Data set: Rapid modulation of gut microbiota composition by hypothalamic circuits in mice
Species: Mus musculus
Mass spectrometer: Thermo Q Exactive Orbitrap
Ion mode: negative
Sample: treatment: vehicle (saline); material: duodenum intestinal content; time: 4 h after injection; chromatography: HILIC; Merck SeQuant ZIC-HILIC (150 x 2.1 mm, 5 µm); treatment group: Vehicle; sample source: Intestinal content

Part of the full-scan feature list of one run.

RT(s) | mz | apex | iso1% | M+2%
1673 | 154.8819 | 4.0e4 | - | -
1673 | 171.0674 | 3.9e4 | - | -
1673 | 392.8509 | 3.0e4 | - | -
1676 | 208.9351 | 3.0e5 | - | -
1676 | 218.8767 | 2.5e5 | - | -
1676 | 186.8649 | 1.4e5 | - | -
1676 | 332.8951 | 1.3e5 | - | -
1676 | 235.8645 | 8.3e4 | - | -
1676 | 320.8419 | 7.7e4 | - | -
1676 | 313.2384 | 5.2e4 | - | -
1676 | 267.8475 | 4.5e4 | - | -
1676 | 201.1250 | 4.0e4 | - | -
1676 | 327.0947 | 3.5e4 | - | -
1676 | 159.0786 | 3.3e4 | - | -
1679 | 316.9211 | 2.7e5 | - | -
1679 | 180.9007 | 2.1e5 | - | -
1679 | 206.9223 | 1.5e5 | - | -
1679 | 291.8989 | 7.9e4 | - | -
1679 | 322.8390 | 7.0e4 | - | -
1679 | 236.9536 | 6.3e4 | - | -
1679 | 265.9115 | 3.7e4 | - | -
1679 | 239.8589 | 3.5e4 | - | -
1679 | 98.0255 | 3.5e4 | - | -
1679 | 158.0106 | 3.3e4 | - | -
1679 | 99.0095 | 3.3e4 | - | -
1682 | 68.9958 | 7.8e5 | - | -
1682 | 132.9930 | 5.7e5 | - | -
1682 | 172.8688 | 1.3e5 | - | -
1682 | 136.9110 | 8.0e4 | - | -
1682 | 281.2484 | 3.4e4 | - | -
1682 | 162.9136 | 2.9e4 | - | -
1686 | 91.0271 | 2.9e5 | - | -
1686 | 125.8743 | 5.9e4 | - | -
1686 | 229.9375 | 5.5e4 | - | -
1686 | 160.8981 | 4.1e4 | - | -
1686 | 120.9026 | 3.3e4 | - | -
1686 | 173.0829 | 3.0e4 | - | -
1689 | 86.0001 | 7.7e5 | - | -
1689 | 259.8158 | 3.0e5 | - | -
1689 | 210.8677 | 4.9e4 | - | -
1689 | 127.9406 | 4.8e4 | - | -
1689 | 181.0377 | 3.7e4 | - | -
1689 | 376.8769 | 3.5e4 | - | -
1692 | 90.9896 | 7.1e4 | - | -
1692 | 304.2361 | 3.4e4 | - | -
1692 | 185.8458 | 2.6e4 | - | -
1695 | 231.9437 | 6.7e5 | - | -
1695 | 219.8460 | 9.6e4 | - | -
1695 | 187.9425 | 8.1e4 | - | -
1695 | 182.8975 | 8.0e4 | - | -
1695 | 307.8730 | 4.3e4 | - | -
1695 | 181.9006 | 4.3e4 | - | -
1695 | 153.9011 | 4.2e4 | - | -
1695 | 177.9139 | 3.7e4 | - | -
1698 | 146.9398 | 1.4e5 | - | -
1698 | 183.0549 | 5.8e4 | - | -
1698 | 139.8739 | 4.1e4 | - | -
1702 | 102.0206 | 7.2e4 | - | -
1702 | 280.8539 | 4.8e4 | - | -
1702 | 187.1094 | 3.9e4 | - | -
1702 | 192.0344 | 3.6e4 | - | -
1702 | 144.0466 | 3.5e4 | - | -
1702 | 407.8166 | 2.7e4 | - | -
1705 | 249.9219 | 7.5e4 | - | -
1705 | 401.2911 | 5.3e4 | - | -
1705 | 261.8127 | 5.1e4 | - | -
1705 | 90.9846 | 4.4e4 | - | -
1705 | 117.9299 | 3.8e4 | - | -
1705 | 72.9433 | 2.4e4 | - | -
1708 | 222.8302 | 5.6e4 | - | -
1708 | 160.8361 | 4.9e4 | - | -
1708 | 141.0206 | 4.6e4 | - | -
1708 | 202.9297 | 3.2e4 | - | -
1708 | 138.9081 | 2.8e4 | - | -
1711 | 91.0276 | 2.4e5 | - | -
1711 | 216.8813 | 1.6e5 | - | -
1711 | 183.0005 | 1.1e5 | - | -
1711 | 187.8531 | 6.7e4 | - | -
1711 | 207.8374 | 5.3e4 | - | -
1711 | 262.9372 | 4.4e4 | - | -
1711 | 192.8562 | 4.2e4 | - | -
1711 | 123.0214 | 3.7e4 | - | -
1711 | 98.0256 | 2.7e4 | - | -
1714 | 68.9958 | 9.4e5 | - | -
1714 | 183.0052 | 1.1e5 | - | -
1714 | 173.9665 | 8.6e4 | - | -
1714 | 256.8218 | 8.2e4 | - | -
1714 | 253.8266 | 7.9e4 | - | -
1714 | 258.8188 | 7.1e4 | - | -
1714 | 182.9760 | 6.5e4 | - | -
1714 | 205.8402 | 5.6e4 | - | -
1714 | 181.0726 | 2.8e4 | - | -
1718 | 132.8691 | 6.1e5 | - | -
1718 | 90.9814 | 2.6e5 | - | -
1718 | 165.8377 | 6.8e4 | - | -
1718 | 193.8549 | 6.2e4 | - | -
1718 | 224.8276 | 5.6e4 | - | -
1718 | 220.9271 | 5.2e4 | - | -
1718 | 100.9344 | 4.6e4 | - | -
1718 | 100.0048 | 4.4e4 | - | -
